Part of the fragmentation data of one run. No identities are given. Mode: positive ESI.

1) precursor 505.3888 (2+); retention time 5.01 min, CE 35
mz,Height
133.0853,916
155.0985,242
173.4583,1000
173.4674,200
177.1113,583
199.1246,289
221.1375,531
251.0031,167
341.3398,221
362.2206,394
503.3050,234
547.3298,203
591.3524,215
744.7886,162

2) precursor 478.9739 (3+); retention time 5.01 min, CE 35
mz,Height
133.0853,976
147.3419,582
147.3518,713
147.3609,760
147.3705,550
173.4586,1000
322.9810,451
373.3131,435
503.6748,460
524.6014,468
612.7779,443
969.0711,433
1049.4382,465
1239.4014,469

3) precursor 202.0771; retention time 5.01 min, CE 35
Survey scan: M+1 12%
mz,Height
55.9888,33
57.3596,26
66.6409,28
78.8473,24
78.9034,31
95.8297,33
98.1689,27
150.7915,32
152.3621,36
173.4586,360
180.7342,33
202.0769,1000

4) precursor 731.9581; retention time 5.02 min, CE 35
mz,Height
87.0439,246
89.0599,1000
90.0639,98
94.9018,96
133.0863,501
141.1321,99
177.1121,266
221.1391,131
393.1322,117

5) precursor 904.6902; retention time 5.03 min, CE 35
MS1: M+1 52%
mz,Height
104.8533,439
133.0855,1000
150.0079,658
267.1936,737
272.8492,644
281.7349,592
284.7745,686
362.0360,674
430.1038,819
508.8174,796
533.1438,723
631.6972,774
826.1258,779
836.4261,856

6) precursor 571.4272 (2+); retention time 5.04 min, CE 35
mz,Height
133.0853,834
160.5167,114
173.2232,117
173.4635,1000
177.1112,434
221.1377,190
241.8861,128
248.5903,125
312.8733,134
339.5840,138
410.9591,140
595.0643,168
635.3845,167
680.4154,180

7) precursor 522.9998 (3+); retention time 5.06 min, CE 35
mz,Height
133.0853,1000
155.0981,222
173.4562,214
173.4637,400
177.1115,663
203.6073,202
221.1377,302
237.4962,198
299.6189,208
324.9383,209
330.5854,193
454.4416,242
745.2864,211
783.6716,232

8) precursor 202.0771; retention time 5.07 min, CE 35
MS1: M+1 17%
mz,Height
67.9654,27
81.8774,30
107.0207,28
159.8158,29
202.0770,1000

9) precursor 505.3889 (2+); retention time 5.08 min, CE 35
mz,Height
133.0851,1000
147.3375,384
147.3553,614
147.3654,490
147.3748,412
173.4585,582
173.4656,342
177.1117,646
247.8959,356
318.8685,339
356.9520,338
358.0536,401
362.7227,498
744.2590,403

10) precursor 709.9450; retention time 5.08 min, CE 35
mz,Height
81.8966,117
87.0443,334
89.0598,1000
133.0862,707
145.9671,102
177.1128,268
199.1258,168
221.1393,233
302.6859,107
440.2072,180
495.2706,134
608.3964,123
642.3018,110
664.4565,227

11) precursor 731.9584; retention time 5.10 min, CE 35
mz,Height
82.9118,129
87.0441,336
89.0599,1000
133.0862,625
175.8118,139
177.1129,350
197.7767,129
221.1395,226
258.7572,152
331.9864,132
451.2574,120
485.1093,131
680.5931,125
726.2811,116

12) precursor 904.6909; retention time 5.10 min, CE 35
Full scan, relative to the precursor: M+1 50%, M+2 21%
mz,Height
95.9739,269
105.9360,309
113.8885,389
127.9262,371
133.0852,1000
150.0984,445
157.1901,521
168.1482,488
200.1806,489
205.1946,501
220.8686,459
223.8058,589
382.7377,523
650.8198,579

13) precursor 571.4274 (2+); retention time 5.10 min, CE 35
mz,Height
133.0852,1000
173.4561,574
173.4655,620
177.1113,633
221.1373,278
233.2847,133
262.9140,130
315.5006,133
341.3402,132
428.7603,234
514.2253,330
563.9174,187
714.8884,151
745.0905,139

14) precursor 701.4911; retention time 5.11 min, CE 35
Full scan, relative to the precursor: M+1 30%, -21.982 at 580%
mz,Height
89.0596,14
122.9754,11
193.9507,9
283.0518,10
320.0718,11
379.8004,10
517.3146,10
683.4850,18
701.4975,1000

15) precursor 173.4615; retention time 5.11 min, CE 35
mz,Height
64.9160,978
71.0630,954
76.0213,1000
79.0540,893
90.1266,966

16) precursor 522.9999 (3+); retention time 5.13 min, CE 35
mz,Height
133.0853,1000
147.3418,380
147.3517,433
147.3600,521
147.3688,420
173.4596,515
173.4669,290
177.1120,422
221.1373,504
243.1508,325
576.5076,271
602.0984,281
1104.0149,295
1306.2885,311

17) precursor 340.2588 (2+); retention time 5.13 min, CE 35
mz,Height
83.3597,135
100.1116,677
173.4540,295
173.4626,1000
182.1533,383
210.1480,430
213.1773,290
222.0004,179
227.1749,263
276.7272,364
326.2791,143
343.3059,463
452.3582,278
485.3567,137

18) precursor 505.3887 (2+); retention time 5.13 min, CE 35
mz,Height
133.0806,130
133.0853,1000
173.4612,277
177.1114,445
221.1376,429
243.1507,142
283.1738,163
362.2219,436
401.2615,144
547.3301,160
591.3566,164
605.9826,156
635.2889,143
709.7990,134

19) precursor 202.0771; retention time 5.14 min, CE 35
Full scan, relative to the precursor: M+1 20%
mz,Height
166.1431,34
186.1921,35
189.0011,36
202.0770,1000

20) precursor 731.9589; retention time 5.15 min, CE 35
mz,Height
89.0598,1000
99.0140,103
100.1347,112
133.0863,437
142.8888,125
144.1774,160
205.9260,99
258.1331,110
293.9395,109
380.9473,131
531.7188,117

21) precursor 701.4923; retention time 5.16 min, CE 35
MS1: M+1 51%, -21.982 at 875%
mz,Height
89.0599,13
133.0858,8
617.0134,5
683.4855,8
684.5352,5
701.4971,1000

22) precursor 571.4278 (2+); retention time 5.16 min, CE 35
mz,Height
133.0853,1000
134.0887,117
173.4557,482
173.4656,602
177.1113,269
221.1374,299
221.6384,119
341.3408,182
354.2911,116
492.3033,114
563.9166,171
636.3888,152
741.4558,126
905.6890,147

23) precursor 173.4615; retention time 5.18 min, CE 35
mz,Height
60.0346,831
69.1269,844
88.1771,868
163.5614,1000
165.9232,942

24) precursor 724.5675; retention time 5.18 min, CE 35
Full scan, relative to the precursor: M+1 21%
mz,Height
87.0440,31
89.0599,62
100.1120,58
182.1542,31
209.1657,90
210.1500,82
336.2295,32
661.5052,64
679.5155,1000

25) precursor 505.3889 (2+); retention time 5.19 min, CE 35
mz,Height
133.0853,1000
147.2286,130
173.4541,172
173.4637,590
177.1115,596
199.1241,145
221.1373,302
243.1508,173
262.1400,170
319.5099,139
362.2212,356
480.3043,137
547.3325,131
652.4102,146

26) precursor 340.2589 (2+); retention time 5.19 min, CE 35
mz,Height
100.1116,1000
115.9115,170
117.1383,171
173.4612,508
182.1533,490
194.6343,164
209.1646,228
210.1480,577
213.1775,194
227.1740,241
276.7267,374
332.2806,169
343.3059,627
360.0829,162

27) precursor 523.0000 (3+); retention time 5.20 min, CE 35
mz,Height
133.0854,498
173.4597,1000
177.1113,183
199.1242,148
221.1374,179
258.7128,99
485.6041,101
567.8674,99
653.8240,102
821.7161,100
1141.1493,96
1148.5386,120
1203.3003,90
1224.0675,101

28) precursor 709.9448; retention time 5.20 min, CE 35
mz,Height
87.0441,137
89.0599,1000
102.0676,96
103.0285,82
133.0863,643
161.0063,94
177.1125,219
496.2719,159
539.1547,92
547.8545,103
592.0563,97
598.0803,89
608.4001,105
664.4584,129

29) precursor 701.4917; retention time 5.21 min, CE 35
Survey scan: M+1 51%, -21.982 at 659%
mz,Height
89.0598,12
105.0700,5
128.9187,5
136.1230,6
139.8438,5
279.9387,6
341.9347,5
372.7681,7
470.2470,5
559.3438,7
572.7304,7
683.4852,7
690.8195,6
701.4974,1000

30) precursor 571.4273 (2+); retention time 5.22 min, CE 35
mz,Height
133.0852,1000
133.3342,107
138.0005,103
142.3605,98
156.9210,109
173.4561,622
173.4667,448
177.1114,485
183.1700,110
221.1372,335
276.3622,144
284.3552,125
517.5234,151
654.6073,143

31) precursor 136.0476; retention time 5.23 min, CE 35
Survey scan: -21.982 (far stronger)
mz,Height
72.9859,488
136.0498,1000

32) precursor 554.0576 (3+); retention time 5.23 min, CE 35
mz,Height
147.3442,504
147.3541,610
147.3619,1000
147.3712,503
173.4613,909
177.1115,778
248.2042,393
285.0081,404
329.7009,443
353.2162,561
355.0681,874
371.1008,667
900.1847,461
1596.3468,474

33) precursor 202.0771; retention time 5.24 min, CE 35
mz,Height
57.9017,34
102.0908,41
134.0946,41
136.8785,35
202.0771,1000

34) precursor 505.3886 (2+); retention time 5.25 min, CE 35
mz,Height
133.0853,722
173.4616,1000
177.1115,309
221.1370,169
243.1493,152
265.1628,113
289.3617,115
341.3387,135
362.2211,410
362.7229,146
503.3069,160
562.4633,120
581.7922,140
652.4057,124

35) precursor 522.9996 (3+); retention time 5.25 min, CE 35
mz,Height
133.0853,1000
147.3425,398
147.3524,381
147.3617,562
147.3705,462
155.0987,456
173.4625,574
177.1115,387
199.1245,618
221.1382,402
243.1505,527
537.4959,339
702.1037,377
838.5499,339

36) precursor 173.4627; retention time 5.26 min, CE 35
mz,Height
51.9179,582
62.0846,443
72.0441,569
83.0600,1000
90.0604,484
94.9532,452
113.0705,771

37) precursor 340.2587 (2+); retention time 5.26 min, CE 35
mz,Height
100.1117,211
162.3754,65
173.4609,1000
181.1490,66
182.1536,134
210.1481,87
227.1738,74
295.9287,65
331.2553,68
343.2824,66
343.3057,143
359.0456,67
452.3586,116
559.6796,69

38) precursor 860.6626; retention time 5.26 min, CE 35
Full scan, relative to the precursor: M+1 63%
mz,Height
116.9176,629
117.0906,703
124.8286,548
126.9757,671
133.0850,1000
157.8323,699
186.9320,720
295.7879,927
342.1409,904
621.2921,850
834.2142,913

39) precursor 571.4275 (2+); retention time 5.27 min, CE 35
mz,Height
133.0854,925
173.4536,192
173.4626,1000
177.1113,410
199.1245,190
221.1375,177
419.1748,131
429.2627,128
434.1311,140
554.9060,134
563.4128,141
740.4590,145
832.2040,131
894.0385,130

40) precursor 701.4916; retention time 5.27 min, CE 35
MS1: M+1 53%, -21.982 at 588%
mz,Height
82.9120,15
89.0597,22
133.0859,17
320.0173,14
701.4971,1000

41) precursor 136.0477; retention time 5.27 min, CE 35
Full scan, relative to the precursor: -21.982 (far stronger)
mz,Height
63.9312,244
70.9766,246
89.9036,236
136.0499,1000

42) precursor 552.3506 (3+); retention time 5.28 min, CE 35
mz,Height
150.0970,97
158.3611,101
173.4549,385
173.4645,1000
177.1113,182
182.7843,104
191.8913,106
192.5869,120
199.1243,281
221.1373,218
277.9829,111
283.1743,204
535.4550,595
561.8856,99

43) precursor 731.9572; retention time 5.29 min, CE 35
mz,Height
84.9549,124
87.0442,330
89.0564,258
89.0598,1000
131.0705,111
133.0863,847
177.1126,328
214.8060,104
221.1392,189
222.7801,166
248.1846,115
310.6932,113
433.4265,130

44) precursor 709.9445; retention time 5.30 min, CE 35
mz,Height
87.0443,445
89.0599,1000
114.8950,114
122.8562,119
133.0864,833
177.1122,291
221.1387,214
440.2081,125
496.2741,233
664.4581,310

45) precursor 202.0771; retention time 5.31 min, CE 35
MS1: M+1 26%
mz,Height
55.5438,32
65.3560,32
84.8303,38
94.8737,37
134.1295,32
147.3293,35
147.3497,59
147.3595,67
147.3698,51
147.3792,32
169.3541,35
173.4644,50
192.5702,39
202.0770,1000

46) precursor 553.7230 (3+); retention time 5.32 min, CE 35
mz,Height
173.4555,516
173.4649,1000
177.1113,260
199.1246,174
221.1371,205
250.6521,167
289.1560,197
307.2912,181
355.0694,237
371.0999,255
371.7596,176
375.6853,187
573.6821,196
1065.9292,194

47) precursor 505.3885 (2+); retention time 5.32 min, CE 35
mz,Height
133.0853,532
173.4605,1000
177.1112,259
221.1376,268
277.9427,88
362.2214,206
362.7242,86
409.5579,78
415.8889,85
547.3334,174
679.4100,105
719.0050,75
722.8300,83
737.8177,87

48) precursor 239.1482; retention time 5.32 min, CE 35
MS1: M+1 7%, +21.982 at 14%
mz,Height
63.0042,42
70.0647,1000
112.0864,284
221.7629,37

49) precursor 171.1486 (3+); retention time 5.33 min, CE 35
mz,Height
81.9027,208
85.3647,221
108.8307,201
113.0705,356
173.0914,1000
173.1279,741
173.4621,696
193.1675,205
201.3385,216
203.0233,238
207.7297,220
249.1855,253
333.9502,214
504.5215,213

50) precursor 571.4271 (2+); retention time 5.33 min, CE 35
mz,Height
117.0905,135
133.0853,924
173.4590,1000
177.1113,571
194.5021,140
199.6262,263
221.1373,346
286.8354,137
341.3416,231
428.2595,158
563.4179,143
575.3257,145
697.4369,142
740.9745,144

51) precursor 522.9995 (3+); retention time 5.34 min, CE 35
mz,Height
133.0852,661
173.4620,1000
177.1112,386
191.7812,109
223.1002,113
228.6880,115
233.4680,129
296.5843,117
377.5776,142
422.7885,150
1100.6625,144
1139.9705,137
1358.0204,147
1406.4735,165

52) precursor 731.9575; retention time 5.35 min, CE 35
mz,Height
87.0442,330
89.0598,1000
119.8531,97
125.8964,87
129.1728,89
133.0863,616
156.8101,96
163.8875,89
177.1126,282
198.1428,94
221.1391,172
247.1682,94
517.2398,118
604.2200,102

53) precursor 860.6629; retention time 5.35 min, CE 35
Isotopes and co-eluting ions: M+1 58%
mz,Height
90.9207,337
92.9251,364
133.0850,1000
145.1013,550
291.1942,738

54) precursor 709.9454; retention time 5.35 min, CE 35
mz,Height
85.0263,120
87.0443,443
89.0598,1000
119.9866,118
133.0862,681
138.8479,123
177.1129,333
221.1388,127
261.2626,128
361.9226,123
411.2301,132
608.4003,127
628.0151,124
664.4586,308

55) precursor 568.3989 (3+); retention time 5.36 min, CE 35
mz,Height
147.3511,336
147.3593,660
147.3686,368
147.3769,348
173.4584,373
173.4659,300
177.1115,363
221.1374,537
327.1999,313
437.1171,301
438.4303,312
516.8378,287
551.4496,1000
869.0362,362

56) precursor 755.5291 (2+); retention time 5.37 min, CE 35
mz,Height
133.0852,462
173.4585,1000
173.4713,261
177.1113,224
219.5687,120
285.0022,132
289.1115,142
315.9753,138
370.0353,134
416.5908,150
716.4135,143
1046.4663,166
1129.0195,140
1290.0631,160

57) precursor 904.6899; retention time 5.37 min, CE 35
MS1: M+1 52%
mz,Height
94.9314,327
133.0851,1000
152.1998,619
174.9247,554
200.8684,695
222.7413,638
306.6736,731
346.1448,634
478.2234,846
852.3550,829

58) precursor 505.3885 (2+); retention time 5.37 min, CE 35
mz,Height
133.0851,691
170.1987,96
173.4610,1000
173.5516,93
177.1036,108
177.1114,581
181.0383,98
184.7303,90
199.1240,106
202.7185,93
221.1371,268
362.2213,289
496.8741,127
591.3616,147

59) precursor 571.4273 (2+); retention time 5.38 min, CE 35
mz,Height
133.0851,744
173.4599,1000
177.1112,330
199.4826,102
221.1374,233
331.8679,117
341.1953,102
341.3403,119
368.1356,127
489.0203,103
602.4141,109
721.2623,126
724.4365,112
1094.8062,124

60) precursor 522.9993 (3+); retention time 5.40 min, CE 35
mz,Height
133.0854,1000
173.4610,790
177.1116,477
184.2510,217
214.1201,221
218.4457,261
221.1371,495
294.5350,291
365.3341,239
392.9448,280
438.7570,263
702.3044,250
761.9783,279
1285.3900,298

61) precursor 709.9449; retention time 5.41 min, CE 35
mz,Height
87.0441,292
89.0598,1000
133.0863,605
134.1115,107
175.0965,97
177.1126,308
184.0032,90
185.0700,101
221.1385,186
496.2710,208
664.4562,220

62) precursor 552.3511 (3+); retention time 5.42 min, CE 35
mz,Height
148.4731,158
150.7689,138
151.2397,137
166.3498,146
173.4619,309
177.1114,344
187.5050,154
221.1374,284
244.2282,157
374.8900,165
419.1328,179
472.9838,182
535.4559,1000
1116.4287,201

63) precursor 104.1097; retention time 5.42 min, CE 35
mz,Height
58.0648,151
59.0726,37
60.0804,492
104.1065,1000

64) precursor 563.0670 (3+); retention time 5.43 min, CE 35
mz,Height
152.6486,81
159.4316,83
173.4636,1000
177.1117,233
235.9071,77
281.7190,83
353.2167,132
453.3487,101
460.8207,96
500.8098,93
547.3310,562
938.1512,97
963.3856,110
1149.2760,109

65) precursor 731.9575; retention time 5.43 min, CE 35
mz,Height
87.0441,184
89.0598,1000
133.0862,705
149.0825,107
177.1124,252
221.1383,122
231.2748,104
354.0023,110
478.5332,110
605.9064,117
676.5482,111

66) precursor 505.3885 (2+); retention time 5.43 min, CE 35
mz,Height
133.0853,1000
173.4628,849
177.1114,354
221.1370,299
240.4656,108
276.9142,119
293.1539,115
362.2208,214
503.3066,145
542.1757,127
547.3298,126
591.3569,159
696.5456,122
794.0768,131

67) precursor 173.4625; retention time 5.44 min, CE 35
mz,Height
53.2585,116
55.2886,119
56.5048,111
60.5750,135
62.2686,149
73.2874,129
83.0598,127
147.4685,123
173.4649,1000

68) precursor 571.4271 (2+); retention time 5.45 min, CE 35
mz,Height
117.0904,115
133.0853,1000
134.0888,181
156.3698,116
173.4560,541
173.4659,465
177.1115,373
221.1377,169
260.2081,115
261.1779,114
265.1646,135
428.7603,118
563.4171,215
673.3069,125

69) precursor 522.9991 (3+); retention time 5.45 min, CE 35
mz,Height
133.0853,1000
145.0283,194
147.1351,161
166.2820,163
171.6794,197
173.4629,703
177.1111,524
190.7584,161
192.7341,157
199.1246,288
215.4117,194
955.0080,241
1095.4333,218
1218.7086,214

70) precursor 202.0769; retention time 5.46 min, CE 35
mz,Height
63.0204,26
82.1130,29
115.9616,29
178.9165,30
202.0770,1000

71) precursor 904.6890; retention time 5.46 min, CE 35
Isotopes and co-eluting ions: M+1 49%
mz,Height
133.0854,1000
134.9958,353
161.1754,378
163.9712,455
175.1438,482
177.1116,687
192.9742,442
218.9449,554
412.1957,513
452.7787,543
514.0125,506
722.2126,486
795.8104,491
888.6614,608

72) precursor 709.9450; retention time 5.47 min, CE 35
mz,Height
87.0443,380
89.0598,1000
116.8625,123
133.0862,866
177.1124,234
213.8883,158
250.2892,136
312.7171,132
475.7567,155
496.2714,217
608.3965,165

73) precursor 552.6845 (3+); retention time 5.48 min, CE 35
mz,Height
147.3471,251
147.3558,423
147.3643,378
147.3732,326
147.3819,253
173.4618,406
177.1113,615
220.4831,229
303.9125,243
535.4548,1000
734.1382,280
811.0157,242
982.5924,318
1608.4073,244

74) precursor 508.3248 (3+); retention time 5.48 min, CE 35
mz,Height
133.0853,785
173.4562,1000
173.4659,946
177.1112,379
221.1371,182
230.8787,155
274.1637,159
291.8526,175
324.2513,151
362.4040,156
381.3703,151
491.4295,758
567.6632,152
1071.6665,189

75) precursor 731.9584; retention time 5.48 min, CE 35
mz,Height
87.0440,233
89.0599,1000
105.0700,113
133.0862,579
177.1121,124
218.9083,114
240.8489,135
373.9084,124
498.9879,132
502.5184,125
575.7880,122
637.7986,173
646.9147,153

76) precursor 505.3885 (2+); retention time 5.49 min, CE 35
mz,Height
133.0853,706
153.0182,128
173.4577,1000
173.4669,336
177.1115,328
188.8138,122
199.1241,239
221.1373,248
362.2218,243
362.7238,168
488.3596,136
547.3317,148
587.5709,142
701.5809,134

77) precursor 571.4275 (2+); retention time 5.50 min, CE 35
mz,Height
133.0853,894
134.0890,166
173.4591,1000
177.1111,298
185.7115,107
199.1244,103
221.1371,162
273.3968,102
286.4102,107
288.9699,103
514.2786,127
653.4788,126
841.3904,110
912.8584,125

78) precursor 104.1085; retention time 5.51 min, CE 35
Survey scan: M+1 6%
mz,Height
58.0648,142
59.0726,27
60.0804,409
104.1065,1000

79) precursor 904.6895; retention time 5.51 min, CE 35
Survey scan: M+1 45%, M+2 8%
mz,Height
95.0790,405
103.0572,486
133.0849,765
133.9736,561
169.0750,799
181.9176,704
350.8095,816
493.7434,928
503.2935,995
579.6176,1000
861.3107,831

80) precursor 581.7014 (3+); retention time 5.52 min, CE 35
mz,Height
147.3418,448
147.3501,472
147.3588,938
147.3677,731
147.3756,430
173.4591,1000
177.1116,564
221.1378,518
273.6769,427
282.2772,492
292.9612,448
453.7337,448
537.5334,492
754.2371,431

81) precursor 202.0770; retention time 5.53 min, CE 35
mz,Height
56.5815,30
65.0437,31
70.8328,32
71.1089,31
74.6099,32
93.4592,31
107.2768,30
139.4557,32
147.3453,48
147.3560,63
147.3653,66
147.3745,40
173.4617,72
202.0768,1000

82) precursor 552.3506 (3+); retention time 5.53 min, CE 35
mz,Height
159.9404,119
173.4574,1000
173.4669,398
177.1115,456
182.8905,145
214.4041,131
221.1375,319
432.6217,172
459.6252,151
511.2423,171
535.4546,892
757.6161,161
1356.9625,209

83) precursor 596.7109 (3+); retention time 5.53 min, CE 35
mz,Height
173.4594,1000
199.1248,127
209.7430,85
221.1374,95
251.6642,94
254.3199,82
506.5146,97
579.4826,423
610.9670,93
643.7293,90
1013.4221,89
1186.8596,93
1328.8582,91
1357.3445,94

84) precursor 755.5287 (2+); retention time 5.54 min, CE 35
mz,Height
133.0853,1000
147.3488,312
147.3589,438
147.3684,270
147.3778,233
173.4613,587
177.1117,438
362.0921,235
428.0899,285
720.1838,241
728.5034,244
1160.8038,270
1172.6888,252
1503.8201,255

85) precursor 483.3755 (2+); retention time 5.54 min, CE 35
mz,Height
133.0852,308
142.4933,100
158.3686,110
161.3536,101
163.6250,103
173.4629,1000
177.1115,134
181.1632,114
187.5589,121
188.6544,112
283.1725,166
299.8493,125
340.2080,193
807.2714,142

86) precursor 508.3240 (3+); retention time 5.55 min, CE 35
mz,Height
133.0853,764
147.3450,204
147.3542,192
147.3634,309
147.3806,191
173.4559,205
173.4635,268
177.1112,362
239.1477,171
491.4299,1000
798.3979,169
907.2365,193
1128.9966,207
1477.8608,189

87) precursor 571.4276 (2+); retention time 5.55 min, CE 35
mz,Height
133.0853,827
134.0884,113
173.4607,1000
177.1113,250
207.9791,101
221.1375,134
221.8889,92
269.4841,91
291.9474,95
294.7349,111
355.6469,110
575.9940,108
958.9929,105
1051.9707,127

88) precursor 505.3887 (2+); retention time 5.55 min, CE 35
mz,Height
133.0853,1000
173.4554,451
173.4650,781
177.1113,531
206.7499,124
221.1369,203
283.0084,122
300.1465,149
340.2077,148
341.3394,181
362.2199,301
526.0252,139
751.3784,146
972.9352,166

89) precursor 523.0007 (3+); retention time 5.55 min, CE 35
mz,Height
133.0852,611
173.4559,753
173.4655,1000
176.8825,143
177.1114,371
208.0887,149
221.1375,290
240.8491,170
281.6172,153
514.5011,154
616.5156,182
622.8882,185
705.4626,155
1128.9952,167

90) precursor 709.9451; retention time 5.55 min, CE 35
mz,Height
87.0442,274
89.0599,1000
93.9098,100
133.0862,642
169.9308,99
177.1126,255
184.0401,119
221.1385,104
316.7726,101
440.2044,117
495.2662,143
496.2726,181
608.3934,100
664.4605,224

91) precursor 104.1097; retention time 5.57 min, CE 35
mz,Height
58.0648,160
59.0726,32
60.0805,548
104.1065,1000

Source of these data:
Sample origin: Homo sapiens
Acquired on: Obitrap ID-X Tribrid
Study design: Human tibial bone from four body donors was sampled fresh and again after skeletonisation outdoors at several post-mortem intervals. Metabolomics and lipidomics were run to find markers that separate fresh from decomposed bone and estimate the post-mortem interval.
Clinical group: deceased body donor
Method: HILIC, positive ESI, metabolomics
Time: 219 days post-mortem
Decomposition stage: Skeletonised
Material: tibial bone
Project: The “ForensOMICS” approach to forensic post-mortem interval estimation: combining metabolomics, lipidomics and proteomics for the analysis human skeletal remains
